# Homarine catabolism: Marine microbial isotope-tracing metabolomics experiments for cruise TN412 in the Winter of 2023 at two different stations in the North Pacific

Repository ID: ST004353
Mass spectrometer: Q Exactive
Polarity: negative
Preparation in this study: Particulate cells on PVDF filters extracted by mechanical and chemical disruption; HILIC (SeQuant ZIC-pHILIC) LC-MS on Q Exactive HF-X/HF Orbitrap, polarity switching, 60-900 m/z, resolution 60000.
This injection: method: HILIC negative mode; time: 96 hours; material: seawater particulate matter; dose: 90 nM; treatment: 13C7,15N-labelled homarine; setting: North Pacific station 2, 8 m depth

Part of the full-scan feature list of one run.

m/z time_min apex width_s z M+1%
122.035 17.39 3.7e5 6 - -
165.019 17.42 1.1e5 11 - -
209.009 17.43 2.5e5 11 - -
76.987 17.46 3.7e5 5 - -
107.024 17.48 4.8e5 23 - -
130.040 17.48 4.7e5 9 1 10
118.040 17.48 4.7e5 54 - -
124.051 17.48 3.8e5 10 - -
171.067 17.48 3.6e5 54 - -
162.066 17.48 2.9e5 23 - -
61.017 17.48 2.8e5 12 - -
186.078 17.48 2.6e5 42 - -
144.056 17.48 2.2e5 45 - -
89.013 17.48 2.1e5 11 - -
84.019 17.48 1.8e5 6 - -
173.046 17.48 1.7e5 51 - -
108.056 17.48 1.5e5 23 - -
134.071 17.48 1.5e5 23 - -
198.078 17.48 1.4e5 10 - -
94.003 17.48 1.1e5 22 - -
201.078 17.48 1.1e5 52 - -
184.062 17.48 1.1e5 10 - -
117.045 17.48 1.0e5 8 - -
165.077 17.48 1.0e5 10 - -
158.072 17.48 9.3e4 7 - -
169.051 17.48 7.8e4 5 - -
180.077 17.48 6.2e4 11 - -
78.918 17.48 6.0e4 25 - -
123.030 17.48 5.9e4 37 - -
164.065 17.48 5.9e4 9 - -
218.105 17.48 5.1e4 25 - -
241.084 17.48 4.7e4 10 - -
188.094 17.48 4.7e4 49 - -
139.061 17.48 4.5e4 8 - -
117.019 17.50 1.1e5 7 - -
225.089 17.50 1.0e5 6 - -
203.057 17.50 5.3e4 15 - -
94.963 17.50 4.9e4 82 - -
162.030 17.50 4.8e4 9 - -
170.046 17.50 4.8e4 9 - -
141.066 17.50 4.7e4 25 - -
61.017 17.51 3.8e5 6 - -
112.050 17.51 4.5e4 7 - -
173.083 17.54 1.5e5 20 - -
216.089 17.54 1.2e5 39 - -
177.041 17.54 6.2e4 18 - -
168.077 17.54 4.5e4 6 - -
237.089 17.56 6.2e4 6 - -
182.056 17.56 5.8e4 10 - -
199.073 17.56 5.3e4 20 - -
249.970 17.56 5.1e4 30 - -
93.045 17.59 6.6e4 21 - -
112.998 17.59 5.5e4 28 - -
194.905 17.63 1.4e5 16 - -
205.159 17.63 7.3e4 54 - -
167.057 17.63 5.0e4 11 - -
124.051 17.65 3.4e5 16 - -
76.003 17.65 1.0e5 13 - -
164.057 17.65 8.1e4 6 - -
99.925 17.65 7.7e4 16 - -
118.926 17.65 7.6e4 12 - -
188.954 17.65 6.8e4 87 - -
141.030 17.65 4.6e4 14 - -
117.928 17.67 2.2e5 16 - -
114.933 17.67 1.2e5 11 - -
256.947 17.67 8.7e4 59 - -
149.035 17.67 6.7e4 11 - -
230.105 17.67 5.8e4 51 - -
214.933 17.68 7.5e4 11 - -
134.894 17.68 7.2e4 14 - -
61.004 17.70 5.5e4 9 - -
61.017 17.71 2.4e5 6 - -
200.094 17.71 1.1e5 4 - -
211.073 17.71 6.9e4 32 - -
211.912 17.71 5.2e4 20 - -
220.084 17.71 4.9e4 14 - -
112.051 17.71 4.7e4 13 - -
232.084 17.74 4.5e4 13 - -
61.017 17.76 4.2e5 14 - -
61.001 17.77 2.8e5 4 - -
164.046 17.77 1.3e5 54 - -
61.036 17.77 7.2e4 35 - -
147.067 17.79 3.3e5 56 - -
76.987 17.79 3.2e5 5 - -
214.080 17.79 1.4e5 72 - -
112.039 17.79 1.1e5 6 - -
85.003 17.79 5.3e4 15 - -
157.011 17.79 4.6e4 16 - -
85.040 17.79 4.5e4 25 - -
245.914 17.82 7.2e4 9 - -
135.944 17.85 3.8e5 68 - -
190.974 17.85 2.2e5 360 - -
61.005 17.85 6.2e4 9 - -
135.038 17.85 4.7e4 20 - -
191.093 17.87 9.3e4 28 - -
102.055 17.87 5.2e4 45 - -
229.084 17.87 5.1e4 39 - -
132.039 17.87 4.7e4 13 - -
172.051 17.88 6.5e4 48 - -
162.030 17.88 5.4e4 45 - -
119.048 17.88 5.1e4 13 - -
85.003 17.90 4.6e4 10 - -
137.940 17.91 1.7e5 59 - -
61.004 17.93 4.6e4 8 - -
139.061 17.93 4.6e4 7 - -
108.044 17.94 6.3e4 13 - -
146.046 17.94 4.6e4 14 - -
112.936 17.96 3.3e5 16 - -
147.055 17.96 5.2e4 65 - -
61.017 17.97 3.9e5 7 - -
124.051 17.97 2.9e5 8 - -
192.972 17.97 1.1e5 79 - -
117.020 17.97 9.1e4 19 - -
137.054 17.97 6.0e4 59 - -
115.050 17.97 5.9e4 12 - -
207.088 17.97 5.1e4 32 - -
172.976 17.99 1.3e5 187 - -
211.912 17.99 5.7e4 9 - -
112.050 17.99 4.7e4 21 - -
133.059 18.01 1.1e5 47 - -
239.105 18.01 5.3e4 6 - -
141.066 18.01 5.1e4 8 - -
184.937 18.01 4.9e4 50 - -
99.055 18.01 4.6e4 41 - -
61.017 18.02 2.6e5 6 - -
164.057 18.02 5.6e4 21 - -
71.013 18.02 5.3e4 19 - -
95.024 18.04 5.1e5 29 - -
110.035 18.04 4.3e5 47 - -
76.987 18.04 3.8e5 9 - -
138.066 18.04 2.6e5 29 - -
202.073 18.04 1.5e5 42 - -
150.030 18.04 1.2e5 39 - -
137.046 18.04 8.8e4 15 - -
176.082 18.04 7.2e4 39 - -
135.019 18.04 6.2e4 49 - -
101.034 18.04 5.9e4 8 - -
137.071 18.04 4.8e4 43 - -
125.071 18.04 4.7e4 19 - -
123.055 18.05 4.7e5 52 - -
166.061 18.05 1.7e5 43 - -
142.040 18.05 1.1e5 17 - -
179.057 18.05 9.7e4 19 - -
108.039 18.05 9.5e4 40 - -
117.019 18.05 9.2e4 6 - -
107.037 18.05 8.1e4 65 - -
126.030 18.05 7.3e4 17 - -
115.029 18.05 7.2e4 42 - -
149.054 18.05 6.8e4 53 - -
141.030 18.05 6.7e4 23 - -
119.048 18.05 5.6e4 6 - -
199.062 18.05 5.5e4 18 - -
241.084 18.05 5.4e4 34 - -
190.062 18.05 5.3e4 31 - -
153.030 18.05 4.4e4 23 - -
149.035 18.07 5.7e4 23 - -
61.004 18.08 5.6e4 7 - -
178.073 18.10 4.5e4 23 - -
109.941 18.13 7.0e4 13 - -
214.081 18.16 1.4e5 50 - -
117.020 18.16 7.4e4 7 - -
217.073 18.16 5.2e4 22 - -
61.017 18.19 4.2e5 8 - -
61.027 18.21 8.0e4 66 - -
117.019 18.25 7.2e4 7 - -
141.001 18.27 9.5e4 157 - -
226.073 18.27 5.2e4 8 - -
124.014 18.27 5.0e4 8 - -
80.964 18.28 4.4e5 77 - -
188.954 18.32 5.5e4 48 - -
61.004 18.36 4.9e4 7 - -
117.019 18.39 6.5e4 9 - -
203.057 18.39 5.1e4 38 - -
116.034 18.41 5.0e4 35 - -
140.965 18.42 1.6e5 246 - -
208.949 18.44 6.5e4 10 - -
85.039 18.44 5.5e4 7 - -
188.094 18.44 4.7e4 10 - -
164.057 18.44 4.5e4 17 - -
168.041 18.46 4.5e4 7 - -
61.004 18.47 5.6e4 8 - -
61.017 18.50 3.6e5 9 - -
61.001 18.58 3.0e5 16 - -
214.081 18.64 1.1e5 36 - -
80.011 18.64 5.0e4 12 - -
117.019 18.69 7.3e4 13 - -
145.097 18.70 7.3e4 24 - -
81.045 18.72 4.4e5 24 - -
188.094 18.72 7.0e4 27 - -
150.958 18.73 5.6e4 38 - -
220.944 18.75 6.0e4 11 - -
155.045 18.77 4.9e4 17 - -
133.984 18.78 1.9e5 181 - -
71.013 18.78 6.4e4 32 - -
182.056 18.80 7.2e4 21 - -
108.032 18.80 5.4e4 12 - -
164.065 18.80 5.2e4 52 - -
125.071 18.80 5.1e4 19 - -
92.013 18.80 4.8e4 33 - -
168.077 18.80 4.7e4 49 - -
61.004 18.81 8.4e4 17 - -
117.019 18.81 7.6e4 7 - -
219.088 18.81 5.0e4 36 - -
139.061 18.81 4.7e4 9 - -
112.984 18.81 4.5e4 47 - -
164.057 18.84 4.8e4 30 - -
107.024 18.86 4.5e5 22 - -
134.071 18.86 1.5e5 49 - -
200.057 18.86 7.6e4 33 - -
137.054 18.86 6.4e4 13 - -
199.073 18.86 6.2e4 30 - -
165.041 18.86 6.1e4 32 - -
148.062 18.86 5.8e4 73 - -
226.073 18.86 5.7e4 34 - -
168.041 18.86 5.0e4 19 - -
141.066 18.86 4.9e4 32 - -
85.003 18.86 4.8e4 14 - -
112.050 18.87 4.6e4 7 - -
133.984 18.89 1.4e5 4 - -
147.055 18.89 5.3e4 42 - -
207.088 18.89 5.2e4 40 - -
99.925 18.89 4.6e4 5 - -
61.027 18.90 8.4e4 26 - -
66.017 18.90 5.4e4 9 - -
115.050 18.90 5.0e4 26 - -
131.035 18.97 5.1e5 41 - -
118.040 18.97 4.9e5 28 - -
107.024 18.97 4.1e5 16 - -
156.056 18.97 9.4e4 37 - -
155.035 18.97 7.2e4 26 - -
230.105 18.97 6.3e4 47 - -
117.020 18.98 9.4e4 12 - -
153.030 18.98 4.6e4 28 - -
211.912 19.01 5.7e4 24 - -
119.048 19.01 5.5e4 50 - -
167.057 19.01 5.0e4 50 - -
61.017 19.03 5.2e5 7 - -
300.854 19.03 7.1e4 10 - -
112.051 19.03 4.7e4 30 - -
149.962 19.04 7.1e4 11 - -
119.024 19.06 2.4e5 41 - -
115.029 19.06 1.3e5 18 - -
196.922 19.06 6.5e4 7 - -
211.073 19.06 6.0e4 39 - -
96.044 19.06 5.1e4 34 - -
93.028 19.06 5.0e4 47 - -
78.918 19.06 4.5e4 59 - -
78.958 19.08 1.7e5 12 - -
117.020 19.08 8.6e4 11 - -
146.920 19.08 6.9e4 9 - -
260.874 19.08 6.3e4 12 - -
118.004 19.08 5.5e4 18 - -
318.852 19.08 4.8e4 8 - -
167.927 19.08 4.6e4 11 - -
158.925 19.09 4.9e5 12 - -
138.931 19.09 1.9e5 11 - -
61.001 19.12 2.8e5 7 - -
260.861 19.12 1.0e5 9 - -
61.017 19.14 3.4e5 5 - -
71.013 19.14 5.9e4 49 - -
131.043 19.14 4.5e4 47 - -
92.032 19.15 1.1e5 31 - -
185.083 19.15 8.2e4 33 - -
185.046 19.15 5.7e4 46 - -
125.071 19.15 5.7e4 4 - -
243.100 19.15 5.4e4 4 - -
108.056 19.17 1.3e5 31 - -
215.094 19.17 4.5e4 7 - -
151.039 19.21 5.1e4 16 - -
132.019 19.23 8.4e4 46 - -
190.062 19.26 5.5e4 40 - -
135.038 19.26 5.3e4 45 - -
214.081 19.31 1.5e5 51 - -
117.019 19.32 8.5e4 10 - -
96.019 19.32 4.8e4 55 - -
239.105 19.32 4.6e4 26 - -
61.001 19.34 2.7e5 6 - -
61.017 19.35 2.4e5 6 - -
133.984 19.35 1.5e5 34 - -
61.004 19.35 6.3e4 17 - -
182.056 19.35 5.0e4 10 - -
107.037 19.37 7.8e4 15 - -
76.987 19.39 4.0e5 9 - -
118.004 19.40 6.4e4 10 - -
61.036 19.42 7.6e4 27 - -
174.974 19.42 4.5e4 34 - -
131.060 19.42 4.4e4 9 - -
124.040 19.43 5.5e4 36 - -
61.001 19.46 4.0e5 124 - -
168.041 19.46 5.7e4 27 - -
96.032 19.46 5.0e4 26 - -
131.082 19.48 9.9e4 15 - -
61.027 19.48 7.3e4 35 - -
101.034 19.49 7.1e4 20 - -
173.104 19.51 2.8e5 21 - -
117.020 19.54 1.2e5 13 - -
165.041 19.54 5.7e4 15 - -
238.949 19.54 4.7e4 15 - -
125.071 19.54 4.7e4 8 - -
82.040 19.56 5.0e5 8 - -
80.024 19.56 5.2e4 10 - -
170.046 19.56 4.5e4 21 - -
171.138 19.57 5.9e4 22 - -
164.065 19.63 4.8e4 12 - -
61.027 19.66 7.5e4 56 - -
61.004 19.66 5.7e4 25 - -
61.017 19.70 4.4e5 7 - -
190.073 19.70 1.5e5 77 - -
108.039 19.70 1.1e5 36 - -
147.030 19.70 1.0e5 6 - -
203.057 19.70 5.6e4 42 - -
199.073 19.70 5.0e4 17 - -
76.987 19.71 5.1e5 7 - -
110.035 19.71 5.0e5 5 - -
118.040 19.71 4.8e5 47 - -
124.051 19.71 4.5e5 127 - -
93.008 19.71 4.0e5 81 - -
98.024 19.71 3.9e5 83 - -
157.051 19.71 3.8e5 274 - -
137.035 19.71 2.5e5 33 - -
108.056 19.71 1.8e5 15 - -
139.050 19.71 1.8e5 19 - -
114.019 19.71 1.5e5 76 - -
135.030 19.71 1.3e5 15 - -
161.082 19.71 1.3e5 19 - -
160.062 19.71 1.2e5 7 - -
117.020 19.71 1.1e5 7 - -
84.027 19.71 1.1e5 8 - -
94.040 19.71 9.9e4 15 - -
69.016 19.71 5.9e4 20 - -
141.066 19.71 5.9e4 19 - -
232.084 19.71 5.9e4 26 - -
255.100 19.71 5.8e4 13 - -
66.017 19.71 5.7e4 14 - -
230.105 19.71 5.6e4 73 - -
112.051 19.71 5.5e4 12 - -
241.084 19.71 5.2e4 9 - -
211.073 19.71 4.9e4 14 - -
139.061 19.71 4.7e4 7 - -
189.041 19.71 4.6e4 19 - -
215.094 19.71 4.5e4 6 - -
243.100 19.71 4.5e4 26 - -
190.062 19.74 5.1e4 13 - -
89.013 19.76 1.8e5 28 - -
112.998 19.76 5.0e4 12 - -
214.081 19.77 1.2e5 31 - -
146.046 19.79 6.2e4 11 - -
168.077 19.79 4.6e4 22 - -
219.088 19.82 6.8e4 11 - -
93.028 19.82 4.6e4 34 - -
164.057 19.82 4.5e4 37 - -
178.915 19.83 6.1e4 9 - -
192.077 19.83 4.5e4 8 - -
133.984 19.87 1.5e5 25 - -
84.044 19.87 7.5e4 119 - -
96.044 19.87 7.2e4 19 - -
185.046 19.87 6.5e4 8 - -
125.071 19.87 5.3e4 22 - -
82.040 19.88 5.0e5 61 - -
165.077 19.88 1.2e5 74 - -
117.020 19.88 8.7e4 8 - -
167.057 19.88 7.5e4 34 - -
124.039 19.88 6.0e4 12 - -
123.067 19.88 4.5e4 46 - -
61.017 19.91 2.4e5 15 - -
211.912 19.91 8.3e4 20 - -
228.933 19.96 5.3e4 8 - -
174.974 19.96 4.8e4 7 - -
249.970 19.99 4.7e4 48 - -
149.082 20.00 4.7e4 12 - -
112.051 20.00 4.7e4 12 - -
61.017 20.04 4.2e5 8 - -
61.001 20.04 2.4e5 6 - -
89.013 20.04 1.8e5 6 - -
117.019 20.04 7.6e4 6 - -
107.037 20.04 6.9e4 34 - -
92.013 20.04 4.5e4 34 - -
220.084 20.05 4.6e4 11 - -
61.017 20.07 2.4e5 10 - -
164.065 20.07 6.7e4 10 - -
207.953 20.08 5.9e4 81 - -
190.918 20.08 5.1e4 16 - -
208.949 20.10 7.4e4 20 - -
219.088 20.10 5.7e4 44 - -
207.088 20.13 4.8e4 54 - -
199.073 20.14 6.5e4 8 - -
151.070 20.14 5.3e4 9 - -
117.020 20.16 9.5e4 8 - -
238.891 20.16 5.2e4 8 - -
218.068 20.16 4.9e4 6 - -
123.038 20.16 4.8e4 46 - -
80.964 20.18 4.6e5 92 - -
99.055 20.18 4.8e4 88 - -
164.057 20.18 4.5e4 6 - -
115.075 20.19 1.9e5 166 - -
133.984 20.19 1.9e5 154 - -
263.912 20.19 5.1e4 10 - -
69.016 20.22 4.6e4 11 - -
117.019 20.25 8.7e4 6 - -
139.061 20.25 5.4e4 7 - -
